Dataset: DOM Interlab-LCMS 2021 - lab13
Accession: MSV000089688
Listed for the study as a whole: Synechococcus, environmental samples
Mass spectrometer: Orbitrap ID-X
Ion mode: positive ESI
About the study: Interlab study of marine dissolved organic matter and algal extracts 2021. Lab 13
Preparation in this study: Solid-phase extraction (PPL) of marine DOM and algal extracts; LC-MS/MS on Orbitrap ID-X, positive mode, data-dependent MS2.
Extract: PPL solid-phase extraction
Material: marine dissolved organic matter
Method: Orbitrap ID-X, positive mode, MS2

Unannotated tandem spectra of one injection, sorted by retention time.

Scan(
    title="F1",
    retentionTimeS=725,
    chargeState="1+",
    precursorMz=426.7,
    m_z=[83.2, 101.2, 105.1, 111.2, 121.2, 139.2, 149.2, 157.2, 163.2, 164.2, 189.3, 229.4, 230.4, 243.4],
    h=[868, 405, 2634, 883, 522, 488, 1415, 541, 10000, 768, 944, 8042, 733, 1371]
)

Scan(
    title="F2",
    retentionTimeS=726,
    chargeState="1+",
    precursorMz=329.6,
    m_z=[81.2, 95.2, 97.2, 107.2, 109.2, 113.2, 121.2, 177.3, 195.4, 211.4, 237.4, 247.4, 265.4, 281.5, 283.5, 284.5],
    h=[934, 1155, 723, 768, 671, 820, 890, 761, 3921, 809, 1584, 1274, 4124, 1682, 10000, 1063]
)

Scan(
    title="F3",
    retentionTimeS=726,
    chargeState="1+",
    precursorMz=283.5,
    m_z=[67.1, 81.2, 93.2, 95.2, 97.2, 107.2, 109.2, 121.2, 125.2, 135.3, 177.3, 195.4, 237.4, 265.4, 283.4, 283.5],
    h=[1729, 2489, 1752, 3401, 1760, 1914, 1702, 2059, 2856, 1829, 2014, 10000, 2720, 9731, 2015, 5610]
)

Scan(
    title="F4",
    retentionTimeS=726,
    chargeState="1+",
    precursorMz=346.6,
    m_z=[95.2, 121.2, 174.3, 195.4, 237.4, 247.4, 265.4, 269.5, 283.5, 284.5, 297.5, 298.5, 331.5],
    h=[455, 427, 836, 2384, 1163, 798, 3113, 453, 10000, 1302, 2593, 417, 1757]
)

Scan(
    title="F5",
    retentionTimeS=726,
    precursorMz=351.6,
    m_z=[71.2, 81.2, 85.2, 89.1, 95.2, 121.2, 133.2, 173.5, 177.3, 195.3, 301.5, 319.5, 333.6, 335.6, 351.6, 351.6],
    h=[1716, 629, 1450, 6382, 745, 702, 2888, 721, 548, 3040, 542, 1337, 645, 6621, 10000, 592]
)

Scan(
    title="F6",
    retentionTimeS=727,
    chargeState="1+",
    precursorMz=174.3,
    m_z=[57.1, 91.1, 106.2, 117.2, 118.2, 130.2, 131.2, 132.2, 144.2, 145.2, 146.2, 158.3, 159.3, 174.3],
    h=[118, 129, 267, 226, 1022, 217, 228, 2866, 886, 740, 172, 706, 944, 10000]
)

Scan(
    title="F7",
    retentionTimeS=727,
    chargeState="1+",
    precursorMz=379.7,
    m_z=[71.2, 85.2, 89.1, 95.2, 109.2, 121.2, 133.2, 169.3, 173.5, 195.3, 213.4, 232.3, 250.3, 319.5, 347.6, 363.7, 379.6, 379.7],
    h=[1764, 1296, 5063, 1445, 1121, 1100, 1740, 2991, 1677, 2108, 6616, 2078, 2295, 1154, 1793, 795, 10000, 748]
)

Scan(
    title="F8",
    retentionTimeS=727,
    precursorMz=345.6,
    m_z=[83.1, 101.2, 111.2, 115.2, 129.2, 135.3, 143.2, 153.3, 161.2, 195.4, 237.4, 265.4, 283.5, 297.5, 331.5, 345.6],
    h=[1371, 1627, 5190, 2949, 3357, 1870, 3042, 1985, 2213, 2712, 2000, 6406, 10000, 4658, 4995, 1677]
)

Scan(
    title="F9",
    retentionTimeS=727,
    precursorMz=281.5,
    m_z=[57.1, 69.1, 81.2, 95.2, 109.2, 123.2, 133.2, 135.3, 137.2, 173.5, 203.4, 221.4, 231.4, 249.4, 249.4, 263.5, 281.5],
    h=[1976, 1429, 1587, 2007, 1512, 431, 1731, 1801, 2037, 2942, 2174, 3286, 1471, 1943, 10000, 2015, 4465]
)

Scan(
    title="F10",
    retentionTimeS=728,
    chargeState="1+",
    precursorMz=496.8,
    m_z=[86.2, 89.1, 95.2, 104.2, 121.2, 133.2, 173.5, 184.3, 283.5, 461.7, 478.8, 496.7, 496.8],
    h=[944, 991, 411, 6069, 424, 1043, 1498, 10000, 1901, 424, 718, 406, 5161]
)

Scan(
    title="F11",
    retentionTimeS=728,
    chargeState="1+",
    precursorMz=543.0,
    m_z=[88.2, 89.1, 95.2, 100.9, 101.2, 107.2, 109.0, 133.2, 146.8, 146.9, 147.2, 163.3, 173.5, 270.5, 271.5, 271.6, 298.6, 299.5, 300.5, 327.5, 511.8, 525.9, 542.8, 542.9, 543.0, 543.0],
    h=[707, 1221, 714, 357, 540, 582, 320, 731, 496, 427, 540, 534, 771, 4084, 901, 843, 640, 3108, 729, 870, 471, 410, 968, 806, 826, 10000]
)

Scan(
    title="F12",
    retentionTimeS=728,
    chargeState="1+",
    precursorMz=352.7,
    m_z=[71.2, 83.2, 85.2, 89.1, 95.2, 107.2, 130.2, 133.2, 173.5, 177.3, 195.3, 229.4, 303.5, 335.6, 336.6, 352.6],
    h=[2742, 512, 2786, 10000, 597, 556, 1108, 4114, 609, 1114, 5098, 792, 443, 8726, 1500, 539]
)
